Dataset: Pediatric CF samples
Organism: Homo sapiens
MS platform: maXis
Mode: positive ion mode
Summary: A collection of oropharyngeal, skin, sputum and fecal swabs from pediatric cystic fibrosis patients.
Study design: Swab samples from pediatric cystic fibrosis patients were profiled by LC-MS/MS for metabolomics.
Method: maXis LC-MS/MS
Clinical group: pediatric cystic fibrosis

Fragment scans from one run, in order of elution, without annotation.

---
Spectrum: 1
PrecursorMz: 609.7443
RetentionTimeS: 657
peaks:
  609.7437: 100
  607.4692: 29
  564.3747: 10
  563.3762: 25
  545.3621: 10
  505.3349: 30
  503.3165: 13
  496.3275: 11
  467.3131: 12
  447.2900: 54
  438.2917: 14
  409.2643: 15
  390.2561: 17
  389.2514: 49
  313.1935: 16
  291.2144: 11
  175.1319: 24
  117.0919: 20

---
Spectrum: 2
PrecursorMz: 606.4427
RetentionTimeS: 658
peaks:
  604.4636: 73
  603.4559: 90
  603.4026: 22
  564.3757: 26
  563.3705: 54
  505.3351: 73
  487.3219: 23
  447.2914: 81
  389.2492: 72
  331.2067: 34
  320.1936: 40
  319.1882: 100
  233.1724: 70
  215.1622: 23
  175.1339: 72
  157.1225: 23
  157.1035: 29
  115.0750: 43

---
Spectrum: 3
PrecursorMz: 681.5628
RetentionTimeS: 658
peaks:
  681.5624: 100
  679.5431: 26
  427.2131: 6
  402.2349: 3
  401.2250: 11
  399.2118: 6
  390.2473: 2
  366.1349: 12
  365.1348: 76
  338.1080: 10
  337.1042: 37
  284.2657: 6
  283.2617: 6
  279.1713: 3
  239.1614: 7
  233.1186: 3
  203.1023: 3
  155.1090: 4

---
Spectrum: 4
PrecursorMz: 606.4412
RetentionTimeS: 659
peaks:
  604.4565: 84
  603.4597: 100
  564.3799: 32
  563.3768: 47
  505.3329: 73
  447.2910: 69
  438.2880: 25
  389.2489: 57
  331.2125: 24
  320.1905: 32
  319.1873: 88
  313.1956: 25
  273.1851: 33
  233.1743: 37
  215.1447: 30
  175.1324: 72
  157.1210: 32
  117.0923: 42

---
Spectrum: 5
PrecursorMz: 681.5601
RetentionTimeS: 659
peaks:
  681.5630: 100
  679.6039: 3
  679.5466: 21
  678.5270: 3
  428.2105: 3
  401.2334: 11
  399.1955: 2
  367.1401: 6
  366.1385: 16
  365.1342: 53
  338.1066: 6
  337.1039: 31
  284.2644: 5
  283.2632: 7
  267.1221: 4
  249.1459: 2
  243.0975: 2
  221.1792: 2

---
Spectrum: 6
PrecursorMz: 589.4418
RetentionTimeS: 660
peaks:
  589.4424: 25
  587.5529: 9
  587.4393: 12
  333.1993: 6
  330.2489: 4
  321.2419: 4
  311.2885: 5
  306.1742: 22
  305.1711: 100
  303.1880: 10
  302.1662: 4
  241.2128: 4
  178.1255: 5
  175.1079: 4
  173.1332: 5
  155.0301: 4
  148.1140: 4
  109.0642: 7

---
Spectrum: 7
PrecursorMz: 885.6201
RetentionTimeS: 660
peaks:
  885.6233: 100
  883.6359: 32
  883.1334: 14
  882.6636: 20
  545.4203: 13
  407.3029: 16
  395.2552: 13
  291.2148: 32
  283.2589: 15
  273.2069: 13
  273.1826: 18
  233.1763: 32
  227.2008: 16
  200.1188: 19
  186.1205: 20
  175.1324: 49
  157.1217: 26
  117.0915: 54

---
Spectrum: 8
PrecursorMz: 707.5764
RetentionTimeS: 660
peaks:
  707.5786: 100
  705.5450: 7
  705.4995: 8
  705.4539: 4
  704.5211: 13
  679.4462: 4
  643.4325: 5
  554.4270: 4
  427.2170: 6
  420.2521: 5
  366.1358: 18
  365.1337: 81
  331.2292: 4
  310.2848: 6
  195.1407: 7
  185.1535: 4
  109.1022: 4
  87.0454: 4

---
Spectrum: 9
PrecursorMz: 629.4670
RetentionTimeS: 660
peaks:
  629.4650: 58
  627.4531: 26
  626.4996: 8
  609.4118: 12
  496.3203: 8
  347.2175: 38
  346.2053: 19
  345.2012: 100
  343.1885: 9
  319.1849: 14
  318.1752: 7
  284.2664: 12
  283.2617: 82
  243.2226: 8
  243.1311: 7
  235.0913: 8
  233.0762: 60
  151.1117: 13

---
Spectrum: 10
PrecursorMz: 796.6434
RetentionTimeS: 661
peaks:
  796.6404: 53
  794.6702: 6
  794.6009: 9
  794.5636: 6
  793.6075: 7
  604.4718: 5
  399.3566: 6
  337.1054: 10
  331.1458: 5
  295.2595: 8
  228.2053: 18
  227.2007: 100
  223.0865: 5
  163.0775: 5
  159.1145: 6
  135.1047: 6
  125.0967: 7
  104.0836: 7

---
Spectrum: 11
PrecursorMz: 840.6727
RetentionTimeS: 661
peaks:
  840.6800: 40
  837.6214: 15
  823.6481: 6
  726.5096: 6
  529.4122: 6
  505.3444: 6
  457.2505: 6
  309.1880: 6
  228.2662: 6
  228.2018: 7
  227.1997: 100
  188.0768: 5
  167.1064: 9
  151.1149: 6
  147.1118: 8
  133.0829: 8
  111.0795: 10
  107.0914: 6

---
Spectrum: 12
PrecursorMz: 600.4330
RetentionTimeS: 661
peaks:
  600.4363: 41
  598.4597: 16
  597.4578: 30
  485.3636: 20
  447.2893: 16
  444.3550: 20
  443.3494: 75
  411.3600: 48
  365.1311: 33
  320.1865: 15
  319.1870: 100
  317.1721: 28
  295.1852: 12
  280.1986: 15
  279.1954: 38
  261.1848: 23
  183.1015: 11
  151.1126: 21

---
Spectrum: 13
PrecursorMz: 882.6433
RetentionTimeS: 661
peaks:
  882.6490: 85
  880.7003: 65
  880.6566: 90
  879.6779: 68
  879.6047: 51
  435.3113: 53
  286.8560: 43
  284.7077: 59
  258.1616: 61
  244.1684: 46
  233.1728: 100
  229.1453: 52
  227.2017: 44
  215.1640: 44
  175.1351: 90
  117.0883: 45
  115.0781: 46
  99.0816: 52

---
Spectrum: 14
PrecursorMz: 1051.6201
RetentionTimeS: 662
peaks:
  1051.6135: 100
  1049.6029: 38
  956.5543: 3
  827.4536: 3
  826.4466: 3
  696.2900: 5
  640.2202: 3
  584.1890: 3
  583.1584: 4
  534.2710: 3
  511.0981: 4
  476.2661: 3
  454.0369: 3
  453.0297: 3
  418.2402: 3
  333.1639: 3
  168.0737: 2
  157.1235: 4

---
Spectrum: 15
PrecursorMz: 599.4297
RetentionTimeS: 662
peaks:
  599.4268: 24
  597.4730: 16
  485.3563: 29
  457.3658: 10
  444.3541: 41
  443.3484: 100
  412.3638: 16
  411.3654: 44
  390.2510: 9
  319.1876: 64
  318.2107: 12
  318.1741: 15
  317.1703: 50
  243.1716: 14
  217.1187: 15
  175.1298: 10
  159.0765: 10
  151.1096: 18

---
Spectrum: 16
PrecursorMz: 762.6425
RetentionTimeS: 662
peaks:
  760.5587: 7
  759.5892: 4
  759.5447: 9
  629.4584: 4
  445.2262: 4
  323.2956: 4
  323.2579: 10
  309.2827: 7
  308.2677: 10
  307.2628: 44
  285.2710: 6
  284.2651: 19
  283.2628: 100
  283.1761: 4
  184.0735: 22
  177.1113: 4
  133.0837: 7
  121.1005: 5

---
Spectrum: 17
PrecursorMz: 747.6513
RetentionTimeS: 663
peaks:
  747.6478: 6
  745.8621: 2
  745.5082: 10
  745.1696: 4
  744.5783: 3
  413.2666: 2
  316.2947: 3
  315.2885: 3
  310.2822: 23
  309.3680: 4
  309.2779: 100
  262.2524: 7
  227.1968: 3
  184.0728: 7
  177.1062: 3
  145.1087: 3
  133.0902: 3
  90.9757: 3

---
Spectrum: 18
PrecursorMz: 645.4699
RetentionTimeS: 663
peaks:
  645.4686: 100
  643.4913: 13
  643.4429: 10
  642.4693: 8
  389.2356: 5
  385.2386: 6
  363.2409: 8
  361.1981: 23
  359.2157: 8
  345.2075: 6
  335.1794: 6
  334.1729: 6
  283.2552: 9
  281.2866: 5
  233.0831: 5
  227.1277: 10
  175.1311: 6
  152.1010: 6

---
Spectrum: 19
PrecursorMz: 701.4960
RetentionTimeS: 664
peaks:
  701.4932: 59
  699.5702: 6
  699.5271: 9
  699.4768: 9
  698.4780: 4
  631.4896: 3
  569.4413: 3
  545.4154: 4
  501.3859: 3
  418.2288: 5
  417.3286: 4
  417.2251: 12
  415.2033: 3
  317.1743: 4
  310.2821: 15
  309.2766: 100
  226.9399: 3
  149.1068: 3

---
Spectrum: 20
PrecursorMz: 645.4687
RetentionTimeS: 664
peaks:
  645.4675: 100
  643.5157: 15
  643.4609: 26
  643.4250: 27
  642.4803: 10
  387.2430: 7
  385.2330: 12
  361.2009: 11
  359.2218: 20
  359.1795: 8
  339.3171: 9
  335.1949: 8
  333.1653: 27
  233.0742: 12
  227.1266: 7
  191.1484: 8
  162.9847: 7
  127.1128: 8

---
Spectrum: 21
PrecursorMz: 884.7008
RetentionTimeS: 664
peaks:
  884.6973: 38
  882.6768: 15
  882.6173: 14
  881.6923: 15
  881.6471: 13
  690.6339: 10
  621.4188: 10
  586.4005: 10
  545.4122: 13
  533.3330: 10
  283.2691: 13
  233.1747: 26
  228.2058: 18
  227.1992: 100
  175.1347: 33
  157.1209: 11
  133.0855: 15
  117.0922: 10

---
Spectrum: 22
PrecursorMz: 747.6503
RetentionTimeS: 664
peaks:
  747.6428: 5
  745.8419: 3
  745.5244: 11
  745.1700: 4
  744.8512: 8
  744.5583: 4
  744.1824: 4
  501.4025: 3
  465.3711: 3
  310.2807: 29
  309.3524: 3
  309.2773: 100
  281.2680: 3
  263.2523: 7
  225.1454: 4
  175.1055: 3
  151.1103: 3
  96.0914: 3

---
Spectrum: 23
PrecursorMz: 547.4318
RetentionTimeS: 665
peaks:
  547.4338: 40
  545.4154: 41
  527.4077: 6
  459.3394: 6
  337.1051: 31
  289.1701: 6
  263.1639: 9
  262.1459: 6
  259.1355: 5
  249.1433: 13
  236.1328: 13
  235.1267: 100
  233.1118: 14
  199.1757: 10
  195.1292: 8
  181.0506: 6
  176.1522: 8
  161.1408: 5

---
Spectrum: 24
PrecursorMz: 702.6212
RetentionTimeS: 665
peaks:
  702.6220: 5
  700.5540: 7
  700.4845: 4
  699.4874: 7
  421.3430: 3
  419.2342: 7
  417.2250: 16
  365.1325: 9
  310.2777: 23
  309.2785: 100
  245.2848: 5
  245.2317: 5
  239.1468: 6
  223.0919: 3
  195.1211: 5
  193.1597: 4
  149.0981: 3
  101.1195: 3

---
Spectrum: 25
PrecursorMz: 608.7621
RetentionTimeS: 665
peaks:
  606.4711: 33
  605.4607: 51
  564.3800: 31
  563.3763: 69
  505.3285: 75
  467.3276: 33
  448.3024: 48
  447.2889: 100
  438.2834: 49
  409.2721: 39
  389.2456: 84
  380.2415: 77
  291.2109: 52
  233.1694: 45
  215.1418: 62
  175.1304: 47
  117.0903: 48
  115.0746: 37

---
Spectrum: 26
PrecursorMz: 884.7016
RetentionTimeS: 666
peaks:
  884.6939: 37
  883.0718: 11
  882.7274: 15
  882.6750: 29
  881.6944: 22
  881.6443: 17
  880.6727: 15
  737.4923: 15
  365.1313: 11
  291.2249: 11
  283.2665: 12
  228.2058: 37
  227.2009: 100
  221.1372: 13
  213.1510: 11
  133.0804: 19
  117.0872: 12
  95.0857: 11

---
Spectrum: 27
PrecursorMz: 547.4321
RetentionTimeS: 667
peaks:
  547.4306: 48
  545.4153: 29
  545.3274: 11
  544.3946: 9
  365.1281: 13
  337.1037: 16
  282.2674: 6
  261.1446: 11
  236.1302: 27
  235.1296: 100
  234.1197: 10
  233.1147: 21
  207.1246: 7
  187.1063: 6
  162.9985: 7
  137.0901: 6
  131.0853: 7
  107.0880: 7

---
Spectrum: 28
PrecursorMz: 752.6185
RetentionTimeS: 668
peaks:
  752.6121: 78
  750.6622: 5
  750.5601: 5
  749.5966: 5
  749.5374: 6
  461.2984: 4
  379.3586: 3
  339.3238: 5
  322.2054: 4
  228.2043: 12
  227.1992: 100
  223.1543: 6
  203.1025: 5
  193.1588: 3
  183.1193: 6
  164.1187: 3
  136.1207: 4
  127.1486: 5

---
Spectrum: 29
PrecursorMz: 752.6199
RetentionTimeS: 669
peaks:
  752.6119: 38
  749.6032: 3
  749.5803: 3
  497.3494: 2
  469.2953: 3
  411.3593: 4
  369.2380: 3
  259.1674: 2
  228.2036: 23
  227.1993: 100
  226.9457: 2
  207.1326: 2
  187.1442: 2
  133.0835: 3
  111.1163: 3

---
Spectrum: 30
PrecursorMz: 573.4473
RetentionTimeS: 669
peaks:
  573.4395: 56
  570.5430: 8
  536.4804: 6
  411.3653: 37
  337.1036: 30
  312.3287: 7
  295.2263: 6
  289.1722: 10
  279.1626: 7
  263.1551: 11
  262.1523: 7
  261.1469: 100
  261.1067: 14
  254.9991: 6
  239.1752: 8
  164.9220: 6
  137.1327: 7
  105.0775: 7

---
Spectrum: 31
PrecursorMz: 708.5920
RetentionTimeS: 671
peaks:
  708.5852: 50
  706.5509: 3
  706.4362: 3
  705.4943: 4
  641.4731: 3
  453.3011: 3
  427.2443: 6
  366.1411: 16
  365.1356: 51
  345.2477: 4
  315.2461: 3
  311.2843: 3
  233.1520: 3
  228.2069: 7
  227.1997: 100
  226.9483: 3
  209.1191: 3
  135.1165: 3

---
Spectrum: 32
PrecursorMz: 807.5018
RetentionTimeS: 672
peaks:
  495.3924: 6
  494.3893: 31
  493.3845: 100
  381.2622: 5
  338.1057: 8
  337.1015: 36
  307.2620: 3
  283.2626: 3

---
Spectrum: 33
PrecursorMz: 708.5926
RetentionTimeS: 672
peaks:
  708.5861: 44
  706.5571: 2
  705.5369: 5
  453.2985: 2
  425.2331: 3
  411.3692: 2
  366.1388: 8
  365.1353: 44
  266.2582: 2
  243.1003: 2
  233.0806: 3
  228.2033: 15
  227.2001: 100
  226.9550: 2
  191.0249: 2
  133.0854: 2
  121.1022: 3
  107.0849: 3

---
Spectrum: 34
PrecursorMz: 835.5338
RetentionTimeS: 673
peaks:
  833.5928: 2
  765.5640: 3
  495.3900: 3
  494.3887: 25
  493.3845: 100
  381.2622: 8
  367.1393: 2
  366.1388: 12
  365.1353: 63
  309.2848: 6
  227.1996: 3

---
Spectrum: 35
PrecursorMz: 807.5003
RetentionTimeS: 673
peaks:
  495.3894: 5
  494.3881: 28
  493.3850: 100
  381.2578: 5
  338.1068: 7
  337.1032: 33
  283.2628: 4

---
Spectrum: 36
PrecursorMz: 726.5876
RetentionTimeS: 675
peaks:
  726.5928: 55
  724.5771: 20
  723.5736: 25
  708.5621: 10
  547.5217: 5
  546.5180: 23
  529.5110: 7
  528.5145: 7
  517.5200: 4
  516.5238: 5
  284.2756: 5
  280.2637: 15
  263.2545: 26
  262.2949: 6
  262.2522: 100
  250.2518: 17
  245.2245: 6
  135.1177: 4

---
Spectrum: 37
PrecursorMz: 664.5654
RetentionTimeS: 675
peaks:
  662.4578: 5
  661.4892: 14
  594.4554: 3
  411.2830: 5
  365.1334: 13
  361.2280: 4
  350.1898: 3
  344.2208: 4
  339.1970: 4
  325.1970: 7
  320.1948: 3
  228.2027: 10
  227.1995: 100
  226.9472: 3
  221.1395: 4
  205.1558: 4
  145.1138: 3
  141.0562: 3

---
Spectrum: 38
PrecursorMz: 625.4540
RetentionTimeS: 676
peaks:
  623.5186: 28
  621.4215: 52
  563.3774: 84
  505.3365: 73
  467.3108: 46
  447.2921: 99
  409.2649: 46
  389.2479: 96
  380.2422: 40
  313.1999: 31
  291.2166: 37
  244.1635: 37
  233.1741: 93
  186.1242: 44
  175.1335: 90
  157.1214: 68
  117.0904: 100
  115.0740: 44

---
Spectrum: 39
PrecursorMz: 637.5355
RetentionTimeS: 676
peaks:
  637.5341: 100
  635.5225: 39
  634.5133: 6
  634.4624: 2
  605.4781: 3
  483.3752: 3
  412.3636: 5
  411.3547: 13
  383.2188: 3
  343.2204: 3
  337.1017: 10
  325.1969: 11
  284.2641: 6
  283.2687: 3
  226.9495: 3
  206.9158: 3
  180.9877: 4
  149.0930: 3

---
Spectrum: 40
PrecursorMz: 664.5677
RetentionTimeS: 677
peaks:
  662.5099: 7
  662.4594: 9
  661.4770: 10
  383.2179: 4
  365.1364: 11
  328.0806: 3
  279.1566: 4
  255.2323: 4
  251.1429: 3
  231.1389: 4
  229.2017: 6
  228.2024: 16
  227.1996: 100
  209.1201: 9
  203.1227: 3
  177.1145: 4
  165.0993: 3
  135.0833: 3

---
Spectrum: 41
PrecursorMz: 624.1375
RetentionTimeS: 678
peaks:
  622.4232: 30
  621.4174: 81
  563.3759: 59
  505.3315: 72
  447.2921: 93
  445.2745: 25
  438.2865: 41
  389.2492: 48
  291.2158: 41
  233.1737: 100
  227.1976: 29
  215.1593: 27
  186.1216: 43
  175.1316: 94
  157.1211: 43
  117.0908: 83
  115.0773: 37
  99.0812: 27

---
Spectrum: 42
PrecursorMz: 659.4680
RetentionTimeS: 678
peaks:
  659.4637: 100
  657.5037: 22
  657.4666: 12
  599.4648: 8
  403.2430: 19
  386.2141: 6
  376.2224: 6
  373.2271: 6
  345.2404: 12
  345.2012: 8
  343.2204: 12
  319.1900: 7
  310.2798: 12
  309.2777: 73
  283.2549: 5
  246.1003: 6
  233.0706: 6
  221.2337: 6

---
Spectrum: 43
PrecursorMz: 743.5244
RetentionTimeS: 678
peaks:
  741.5494: 53
  740.5941: 25
  737.5024: 30
  679.4636: 32
  621.4076: 24
  563.3760: 27
  505.3367: 30
  447.2881: 38
  331.7248: 21
  309.2773: 100
  302.2030: 21
  244.1652: 24
  233.1738: 39
  215.1475: 26
  175.1322: 58
  157.1209: 35
  117.0931: 54
  115.0746: 25

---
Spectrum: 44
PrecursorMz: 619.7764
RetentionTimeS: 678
peaks:
  617.4766: 15
  564.3719: 11
  506.3326: 13
  447.2936: 13
  409.2800: 11
  367.2646: 11
  339.1890: 11
  311.2924: 11
  291.2158: 21
  283.2657: 11
  233.1745: 38
  227.1985: 100
  215.1385: 13
  183.0980: 12
  175.1294: 10
  157.1270: 15
  117.0919: 25
  99.0806: 14

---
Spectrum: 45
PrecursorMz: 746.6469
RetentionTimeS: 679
peaks:
  744.8451: 15
  744.5739: 7
  744.4916: 8
  743.5891: 8
  743.5422: 5
  679.4531: 6
  583.8998: 5
  583.3900: 7
  564.3828: 5
  496.3364: 7
  467.3080: 5
  331.2036: 5
  317.1711: 5
  310.2803: 12
  309.2778: 100
  233.1725: 5
  184.0726: 13
  133.0836: 6

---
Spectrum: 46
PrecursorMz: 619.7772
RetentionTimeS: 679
peaks:
  617.4660: 19
  563.3762: 7
  505.3353: 8
  447.2880: 7
  438.7845: 6
  395.3651: 6
  389.2402: 12
  283.2612: 6
  255.2385: 11
  234.1781: 6
  233.1759: 11
  227.1993: 100
  175.1353: 18
  157.1166: 7
  151.1131: 7
  149.1316: 8
  117.0898: 20
  111.1252: 6

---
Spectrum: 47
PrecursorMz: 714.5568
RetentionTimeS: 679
peaks:
  714.5572: 100
  712.5331: 4
  711.5499: 6
  711.4819: 11
  647.4374: 4
  403.2377: 9
  401.2234: 6
  375.2004: 5
  337.1075: 5
  323.2603: 17
  317.2093: 5
  307.2617: 7
  282.2750: 4
  279.2308: 4
  255.2117: 4
  229.2002: 4
  209.1516: 5
  134.0830: 4

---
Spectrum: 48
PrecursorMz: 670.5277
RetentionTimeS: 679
peaks:
  670.5282: 100
  668.5170: 13
  668.4612: 8
  667.5482: 8
  667.4922: 24
  599.4621: 8
  388.2499: 15
  387.2479: 52
  385.2353: 11
  383.2129: 8
  365.1359: 26
  359.1848: 14
  343.2227: 7
  323.2563: 24
  311.2122: 8
  307.2655: 14
  155.1098: 10
  87.0498: 7

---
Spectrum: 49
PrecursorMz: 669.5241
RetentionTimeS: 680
peaks:
  669.5265: 100
  667.4991: 6
  666.9550: 2
  411.2511: 2
  401.2223: 2
  389.2325: 2
  388.2614: 2
  387.2482: 12
  385.2302: 4
  384.2183: 2
  383.2175: 5
  366.1407: 3
  365.1335: 13
  343.2215: 4
  325.1961: 4
  323.2543: 2
  228.2080: 3
  227.1992: 8

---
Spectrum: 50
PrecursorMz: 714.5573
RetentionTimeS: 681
peaks:
  714.5522: 100
  712.5471: 9
  712.4979: 10
  712.1644: 6
  711.5641: 9
  711.5117: 9
  605.3726: 5
  558.3017: 5
  493.2448: 5
  431.2711: 8
  429.2602: 5
  417.2744: 6
  337.1038: 5
  323.2656: 11
  283.2678: 14
  269.1837: 5
  229.2023: 9
  135.0779: 8

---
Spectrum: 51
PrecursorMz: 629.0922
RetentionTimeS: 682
peaks:
  629.0920: 100
  627.4561: 16
  626.5018: 24
  625.4950: 18
  621.4169: 30
  563.3719: 30
  505.3303: 38
  447.2945: 40
  409.2699: 17
  389.2515: 36
  331.2080: 15
  307.2619: 14
  291.2167: 17
  283.2621: 46
  244.1676: 17
  233.1733: 24
  175.1339: 24
  117.0916: 31

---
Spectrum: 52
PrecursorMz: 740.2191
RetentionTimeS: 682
peaks:
  738.5200: 37
  737.5859: 40
  737.5048: 46
  680.4554: 25
  564.3691: 33
  563.3810: 24
  505.3369: 51
  483.3603: 23
  447.2871: 32
  371.2352: 24
  367.2686: 34
  291.2134: 31
  233.1744: 100
  215.1453: 30
  175.1319: 73
  157.1201: 39
  117.0919: 66
  99.0804: 27

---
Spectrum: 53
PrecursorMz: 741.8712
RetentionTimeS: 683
peaks:
  739.5780: 64
  738.5085: 24
  737.4987: 41
  679.4567: 26
  621.4227: 30
  563.3746: 33
  505.3377: 25
  447.2913: 30
  438.2855: 35
  309.2798: 26
  291.2144: 34
  273.1878: 23
  233.1745: 100
  206.1460: 23
  186.1229: 36
  175.1334: 92
  157.1206: 27
  117.0907: 66

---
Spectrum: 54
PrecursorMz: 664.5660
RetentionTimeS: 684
peaks:
  662.4750: 2
  383.2131: 2
  365.1328: 2
  326.2007: 3
  325.2027: 2
  228.1996: 12
  227.1998: 100
  155.1077: 2

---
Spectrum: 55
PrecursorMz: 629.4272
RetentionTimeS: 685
peaks:
  629.4283: 89
  627.5004: 25
  627.4542: 39
  626.4982: 57
  622.4191: 27
  621.4194: 53
  563.3731: 44
  505.3286: 37
  467.2994: 25
  448.2911: 26
  447.2899: 40
  438.2858: 32
  409.2642: 24
  389.2479: 52
  313.1947: 23
  283.2611: 100
  233.1748: 35
  186.1251: 21

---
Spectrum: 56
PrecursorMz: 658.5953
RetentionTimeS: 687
peaks:
  656.5370: 4
  656.4985: 6
  625.4985: 4
  491.3463: 5
  377.2333: 4
  373.2267: 7
  353.3142: 4
  347.2146: 8
  346.1848: 4
  345.2380: 11
  345.1945: 7
  343.2162: 6
  311.2850: 9
  310.2786: 23
  309.2780: 100
  283.2596: 6
  195.1197: 5
  134.1014: 6

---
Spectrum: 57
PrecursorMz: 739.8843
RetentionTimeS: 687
peaks:
  737.5080: 36
  679.4623: 33
  621.4150: 28
  505.3323: 23
  500.3861: 19
  447.2905: 51
  425.3122: 17
  389.2520: 24
  349.2562: 18
  291.2191: 32
  273.1833: 19
  255.1522: 26
  233.1718: 100
  195.1476: 28
  176.1430: 18
  175.1292: 68
  157.1201: 20
  117.0900: 52

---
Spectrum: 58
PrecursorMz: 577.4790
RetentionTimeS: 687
peaks:
  577.4751: 53
  575.4692: 16
  575.4141: 6
  365.1472: 15
  337.1076: 34
  324.1819: 6
  321.2451: 13
  319.2283: 6
  291.1895: 7
  261.1082: 16
  228.2001: 11
  227.1987: 100
  205.1159: 6
  183.1007: 27
  155.1442: 6
  140.0858: 7
  135.0825: 7
  133.1000: 7

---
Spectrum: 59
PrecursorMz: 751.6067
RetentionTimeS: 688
peaks:
  751.6055: 100
  749.5623: 18
  748.5225: 6
  517.3610: 6
  469.2887: 7
  451.2719: 5
  311.2904: 4
  310.2793: 14
  309.2785: 10
  301.2209: 5
  281.1671: 5
  262.2542: 7
  233.1756: 6
  228.2027: 7
  227.1999: 56
  173.1547: 6
  109.0204: 4
  99.0799: 5

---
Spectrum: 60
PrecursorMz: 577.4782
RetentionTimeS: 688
peaks:
  577.4774: 42
  575.4575: 31
  575.4055: 14
  365.1352: 10
  337.1053: 17
  320.2286: 9
  319.2273: 6
  303.2313: 6
  290.1855: 9
  228.2013: 16
  227.1989: 100
  183.1021: 11
  181.0809: 6
  165.0896: 12
  151.1047: 10
  137.0945: 5
  131.0920: 6
  109.1030: 12

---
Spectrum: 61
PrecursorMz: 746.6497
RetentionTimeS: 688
peaks:
  746.6564: 16
  744.8433: 35
  744.5374: 9
  743.5260: 6
  621.4069: 8
  525.3532: 8
  505.3283: 12
  496.3299: 10
  467.8127: 13
  467.3044: 8
  438.2891: 11
  409.2695: 9
  331.2012: 6
  313.1971: 6
  311.2812: 6
  310.2844: 17
  309.2788: 100
  117.0940: 8

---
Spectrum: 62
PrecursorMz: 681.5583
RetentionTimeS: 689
peaks:
  681.5609: 96
  679.5551: 8
  401.2297: 23
  366.1401: 22
  365.1356: 100
  362.2409: 5
  361.2377: 12
  343.2299: 6
  338.1096: 9
  337.1020: 42
  297.1668: 9
  285.2689: 4
  283.2607: 4
  279.1598: 5
  267.1562: 9
  223.1322: 4
  153.0924: 5
  151.1119: 7

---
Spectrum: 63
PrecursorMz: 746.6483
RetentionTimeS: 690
peaks:
  744.8431: 31
  744.5462: 12
  737.4945: 11
  679.4653: 10
  662.4543: 8
  583.8975: 7
  583.3917: 7
  525.3509: 8
  505.3388: 9
  496.8220: 8
  496.3323: 6
  467.3145: 19
  447.2943: 9
  409.7666: 7
  389.2427: 7
  310.2834: 19
  309.2780: 100
  117.0899: 8

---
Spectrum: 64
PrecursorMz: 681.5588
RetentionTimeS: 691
peaks:
  681.5635: 100
  679.5551: 6
  401.2292: 30
  379.2497: 6
  366.1379: 26
  365.1344: 100
  362.2423: 6
  361.2367: 7
  343.2256: 5
  338.1146: 7
  337.1045: 35
  297.1694: 12
  279.1606: 8
  267.1660: 4
  223.1301: 5
  195.1004: 4
  153.0909: 10
  151.1136: 7

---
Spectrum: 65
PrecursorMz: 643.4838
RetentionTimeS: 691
peaks:
  643.4831: 100
  641.4753: 42
  622.4122: 15
  505.3335: 15
  503.3086: 16
  495.3134: 16
  447.2911: 18
  445.2833: 11
  365.1317: 14
  359.2201: 26
  295.2594: 11
  283.2638: 13
  233.1741: 29
  221.1482: 11
  186.1237: 24
  175.1321: 21
  117.0893: 18
  115.0743: 21

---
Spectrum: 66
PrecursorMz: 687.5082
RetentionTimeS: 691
peaks:
  687.5147: 17
  685.5027: 49
  684.5591: 5
  623.4559: 2
  517.3384: 2
  501.3895: 2
  431.2752: 2
  411.3656: 3
  404.2354: 2
  403.2425: 8
  402.2292: 30
  401.2289: 100
  375.2574: 4
  373.2267: 2
  327.1892: 3
  307.2640: 2
  195.1047: 2
  163.1066: 2

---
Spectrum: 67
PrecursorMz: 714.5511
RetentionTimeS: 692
peaks:
  714.5499: 100
  712.4715: 22
  711.5682: 19
  711.5173: 60
  644.4669: 27
  429.2610: 85
  429.2213: 27
  427.2141: 40
  415.2085: 21
  404.2653: 23
  403.2409: 43
  401.2214: 26
  325.2715: 24
  227.2041: 24
  201.1633: 21
  183.1215: 23
  165.0905: 20
  135.1187: 25

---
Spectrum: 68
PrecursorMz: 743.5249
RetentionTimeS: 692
peaks:
  741.5755: 29
  741.5195: 47
  737.5107: 52
  679.4567: 27
  621.4226: 44
  563.3796: 38
  505.3353: 43
  447.2960: 54
  409.2724: 27
  389.2462: 34
  309.2789: 100
  291.2184: 35
  273.1832: 32
  233.1724: 71
  186.1240: 46
  175.1325: 72
  157.1243: 28
  117.0902: 57

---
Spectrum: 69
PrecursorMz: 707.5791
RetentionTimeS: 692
peaks:
  707.5785: 100
  705.5174: 5
  705.4816: 6
  704.5124: 6
  583.3945: 3
  425.2278: 5
  367.1374: 4
  366.1364: 31
  365.1367: 81
  309.2772: 8
  228.2074: 4
  227.2011: 31
  209.1207: 4
  207.1773: 3
  193.1186: 4
  156.1215: 3
  135.0001: 3
  133.0965: 5

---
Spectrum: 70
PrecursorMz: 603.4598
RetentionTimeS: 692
peaks:
  603.4596: 32
  601.4570: 8
  365.1347: 10
  347.2195: 4
  333.2144: 2
  321.1915: 6
  320.1886: 17
  319.1866: 100
  317.2010: 3
  317.1628: 5
  305.1722: 3
  302.2242: 2
  291.1528: 3
  287.2015: 3
  262.1104: 2
  250.2543: 3
  241.1745: 2
  125.0623: 3

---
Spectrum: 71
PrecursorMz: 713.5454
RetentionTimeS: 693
peaks:
  713.5528: 100
  711.5937: 20
  711.5063: 32
  711.4750: 48
  645.4709: 17
  643.4598: 25
  429.2590: 40
  427.2478: 23
  427.2049: 25
  417.2194: 12
  403.2390: 34
  401.2250: 13
  265.2572: 12
  263.2372: 20
  245.1193: 13
  233.0728: 14
  228.2010: 19
  167.1030: 13

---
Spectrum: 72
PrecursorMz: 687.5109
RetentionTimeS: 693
peaks:
  687.5109: 19
  685.4989: 51
  684.5682: 7
  473.3559: 3
  442.2490: 3
  421.2653: 3
  403.2408: 16
  402.2341: 18
  401.2276: 100
  385.2491: 4
  373.1977: 3
  343.2194: 5
  319.2186: 3
  307.2582: 4
  287.1376: 3
  283.2662: 4
  207.0948: 4
  123.0779: 3

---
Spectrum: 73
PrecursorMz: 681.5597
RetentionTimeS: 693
peaks:
  681.5627: 78
  679.5499: 7
  401.2273: 14
  379.2472: 3
  367.1381: 3
  366.1396: 31
  365.1333: 100
  361.2360: 5
  338.1089: 11
  337.1025: 37
  284.2652: 3
  283.2596: 4
  279.1570: 3
  223.1344: 4
  179.1029: 3
  167.1086: 5
  141.0902: 3
  139.0699: 3

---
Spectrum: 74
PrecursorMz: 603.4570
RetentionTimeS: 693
peaks:
  603.4575: 26
  601.4366: 9
  601.3043: 2
  503.3993: 2
  365.1332: 10
  347.2200: 3
  340.3396: 2
  321.1990: 5
  320.1903: 20
  319.1865: 100
  318.1837: 5
  317.1686: 11
  255.2254: 3
  211.0954: 3
  185.1449: 3
  165.0862: 3
  149.0509: 3
  143.0886: 3
